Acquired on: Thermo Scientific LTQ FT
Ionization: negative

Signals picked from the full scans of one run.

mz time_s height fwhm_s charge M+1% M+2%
683.178 1415 5.8e4 12 1 31 6
1272.588 1417 2.7e5 29 1 65 26
658.794 1419 1.8e5 27 2 70 -
640.136 1420 5.6e4 41 1 30 6
1272.586 1442 9.7e5 9 1 67 26
658.793 1442 5.6e5 11 2 65 -
1340.583 1442 9.1e4 11 1 65 24
692.788 1442 7.7e4 11 2 71 -
1273.090 1442 7.6e4 9 1 36 -
745.777 1442 5.4e4 11 2 76 -
671.184 1447 3.1e5 13 1 31 8
739.173 1447 4.8e4 13 1 32 7
771.201 1449 9.3e4 12 1 38 9
595.169 1455 6.7e4 14 1 27 5
657.169 1474 2.1e5 15 1 30 7
611.163 1476 1.2e5 28 1 27 5
640.136 1480 1.7e5 12 1 29 5
613.179 1498 7.2e4 14 1 27 6
377.182 1511 7.0e4 17 1 17 -
855.186 1529 6.3e4 34 1 36 12
760.827 1531 5.4e5 11 2 76 -
794.821 1531 7.1e4 11 2 80 -
741.189 1532 8.8e5 36 1 35 10
639.159 1534 6.2e4 13 1 32 6
693.353 1534 5.5e4 41 1 41 9
687.797 1543 5.1e4 10 2 60 -
1312.586 1545 7.6e4 10 1 62 -
760.826 1548 8.9e5 10 2 72 -
794.821 1548 1.2e5 10 2 78 -
714.821 1548 7.6e4 10 2 72 -
737.824 1548 4.9e4 10 2 77 -
847.810 1548 4.7e4 10 2 77 -
826.202 1551 5.7e4 12 1 37 12
773.217 1555 7.1e4 14 1 33 8
679.800 1555 5.2e4 24 2 69 -
577.252 1555 5.1e4 14 1 32 7
961.162 1568 1.4e5 11 1 42 75
741.188 1570 9.2e6 9 1 34 10
855.185 1570 4.1e5 11 1 34 11
777.168 1570 1.6e5 11 1 38 31
809.179 1570 1.5e5 11 1 35 11
1375.993 1573 8.2e4 8 2 139 -
1382.590 1574 2.2e5 11 1 70 26
471.188 1574 1.2e5 20 1 21 -
1314.596 1576 1.4e6 9 1 70 25
679.798 1576 5.1e5 10 2 65 -
1315.100 1576 2.3e5 7 1 44 -
1348.592 1576 7.0e4 9 2 127 -
892.894 1576 5.5e4 10 2 91 -
713.792 1577 5.3e4 10 2 66 -
658.793 1581 1.6e5 10 2 62 -
1272.584 1583 6.9e4 9 1 62 -
693.351 1584 3.7e5 13 1 39 9
748.826 1584 1.1e5 10 2 70 -
565.157 1586 1.0e5 14 1 27 -
392.081 1594 7.2e5 13 1 19 4
271.061 1594 2.0e5 13 1 14 -
785.172 1594 1.9e5 12 1 42 10
460.069 1594 8.1e4 15 1 16 -
414.064 1594 5.5e4 15 1 17 4
807.154 1594 5.5e4 12 1 41 10
658.794 1599 2.2e5 10 2 62 -
667.799 1602 8.0e5 11 2 64 -
1290.601 1602 2.4e5 11 1 65 24
701.794 1602 1.0e5 13 2 72 -
1244.595 1602 6.7e4 13 1 64 25
754.782 1602 5.9e4 11 2 69 -
843.224 1602 5.1e4 12 1 42 12
773.217 1604 9.7e4 13 1 36 10
595.168 1604 8.5e4 11 1 26 -
641.174 1606 1.1e5 11 1 27 7
577.252 1612 7.9e4 13 1 28 5
271.061 1622 2.8e5 15 1 15 -
565.158 1622 1.0e5 15 1 28 6
864.279 1622 6.5e4 11 1 45 11
392.081 1624 1.1e6 15 1 19 4
785.171 1624 5.7e5 11 1 41 10
807.154 1624 1.4e5 11 1 43 10
460.069 1624 9.0e4 17 1 20 3
414.064 1624 6.8e4 17 1 20 -
1110.539 1624 5.4e4 9 1 54 19
1124.519 1624 4.5e4 9 1 58 20
697.164 1625 7.8e4 17 1 30 9
471.188 1625 5.2e4 20 1 24 -
449.110 1636 5.1e4 15 1 22 -
345.156 1640 5.5e4 15 1 16 -
771.201 1647 1.2e5 33 1 34 9
433.115 1649 8.3e4 27 1 21 3
349.114 1649 6.1e4 20 1 12 -
1314.599 1655 3.4e5 12 1 66 28
679.799 1657 2.7e5 11 2 67 -
1382.593 1657 7.1e4 8 1 61 31
725.196 1658 1.9e5 37 1 33 -
597.183 1660 4.7e5 37 1 30 6
577.251 1661 8.6e4 13 1 30 5
555.119 1663 1.4e5 16 1 27 5
665.172 1663 5.6e4 35 1 30 8
681.170 1676 2.4e5 14 1 32 8
711.181 1676 8.7e4 14 1 32 9
791.214 1676 4.8e4 12 1 33 6
723.141 1679 1.5e5 33 1 34 -
645.125 1681 4.6e4 33 - - -
643.190 1685 8.1e4 14 1 30 8
677.136 1685 6.6e4 33 - - -
759.819 1688 5.8e4 9 2 84 -
449.110 1691 8.6e4 38 - - -
839.190 1695 1.2e5 12 1 40 12
793.184 1695 6.2e4 9 1 34 -
600.128 1695 4.5e4 23 - - -
725.195 1697 2.2e6 12 1 35 10
771.201 1697 1.1e6 10 1 37 11
945.167 1697 1.1e5 10 1 41 62
761.173 1697 8.8e4 10 1 34 35
578.146 1698 3.1e5 23 1 26 6
1323.391 1700 5.3e4 9 1 61 -
697.165 1700 4.5e4 14 1 31 -
477.141 1701 7.0e4 13 1 22 -
357.099 1701 5.7e4 11 1 18 -
387.109 1701 5.0e4 13 1 24 -
597.183 1703 5.1e6 11 1 30 7
665.172 1703 3.8e5 13 1 30 7
1195.378 1703 2.0e5 10 1 57 24
817.156 1703 1.0e5 13 1 38 62
633.161 1703 8.7e4 11 1 27 27
595.168 1703 8.3e4 25 1 31 -
1207.342 1703 5.9e4 22 1 62 26
762.331 1704 5.3e4 17 - - -
714.821 1707 5.2e4 16 2 83 -
760.827 1708 4.7e5 19 2 75 -
794.821 1708 5.8e4 14 2 71 -
641.174 1711 3.9e5 27 1 29 6
677.135 1712 2.1e5 11 1 28 -
785.112 1712 4.8e4 11 - - -
723.140 1714 4.7e5 26 1 31 8
958.259 1714 1.1e5 23 1 48 -
1241.287 1714 7.8e4 17 1 61 -
1059.267 1714 5.8e4 11 1 63 -
717.076 1714 5.4e4 11 - - -
647.120 1714 5.3e4 21 1 28 -
830.121 1716 1.2e5 23 - - -
1230.294 1716 9.6e4 15 2 132 -
832.118 1716 8.8e4 20 1 38 -
689.074 1716 5.1e4 20 - - -
645.124 1717 1.8e5 23 - - -
609.112 1719 5.0e4 19 - - -
609.146 1720 1.8e7 17 1 30 7
1219.300 1720 4.7e6 12 1 68 22
655.153 1720 1.7e6 19 1 29 7
1219.804 1720 1.1e6 12 1 40 6
914.226 1720 4.1e5 12 2 88 -
1043.272 1722 8.7e4 17 1 51 -
1255.281 1722 7.9e4 15 1 62 60
1231.798 1722 5.0e4 15 - - -
300.028 1723 9.9e4 19 - - -
691.071 1723 5.0e4 20 - - -
829.118 1726 2.9e5 23 - - -
1324.977 1726 2.1e5 9 2 145 -
831.115 1726 2.0e5 22 - - -
646.128 1726 6.5e4 23 - - -
1019.899 1728 1.5e5 9 2 94 -
607.131 1728 6.3e4 14 1 36 -
760.825 1729 1.1e6 9 2 74 -
714.820 1729 1.2e5 9 2 72 -
627.194 1729 1.1e5 11 1 32 -
1476.637 1729 8.9e4 8 1 71 -
1430.643 1729 7.1e4 9 1 67 -
1057.250 1729 6.3e4 8 1 45 -
737.823 1729 6.0e4 9 2 88 -
794.819 1731 8.7e4 9 2 108 -
848.809 1731 6.6e4 9 2 65 -
847.808 1731 5.4e4 9 - - -
447.094 1734 1.0e5 11 1 21 -
521.124 1737 2.3e5 11 1 21 5
769.831 1742 1.1e5 10 2 69 -
1345.615 1745 5.6e4 15 1 37 11
678.790 1748 2.0e5 10 2 69 -
1380.573 1748 6.8e4 9 1 76 -
1312.575 1749 7.8e5 9 1 66 -
495.114 1749 3.1e5 17 1 23 4
287.056 1749 1.2e5 19 - - -
449.109 1751 1.3e6 19 1 23 3
899.226 1751 5.7e5 10 1 47 15
563.102 1751 1.6e5 19 1 25 5
669.079 1751 1.5e5 19 1 35 57
945.232 1751 9.1e4 10 1 42 11
798.220 1751 6.2e4 19 1 39 -
517.097 1752 7.2e4 19 1 29 -
867.293 1754 5.3e4 11 1 42 -
722.797 1760 5.4e4 9 2 68 -
688.803 1761 3.4e5 11 2 71 -
694.803 1761 1.5e5 10 2 53 -
686.787 1761 6.5e4 14 2 73 -
1332.607 1763 3.8e5 10 1 64 27
1344.608 1763 3.0e5 10 1 68 28
1323.596 1763 1.5e5 12 2 127 -
1329.600 1763 1.1e5 9 2 114 -
1286.593 1763 4.7e4 10 1 65 -
1382.587 1770 2.5e5 25 1 71 28
1403.583 1770 7.6e4 23 1 37 -
713.791 1775 1.5e5 23 2 64 -
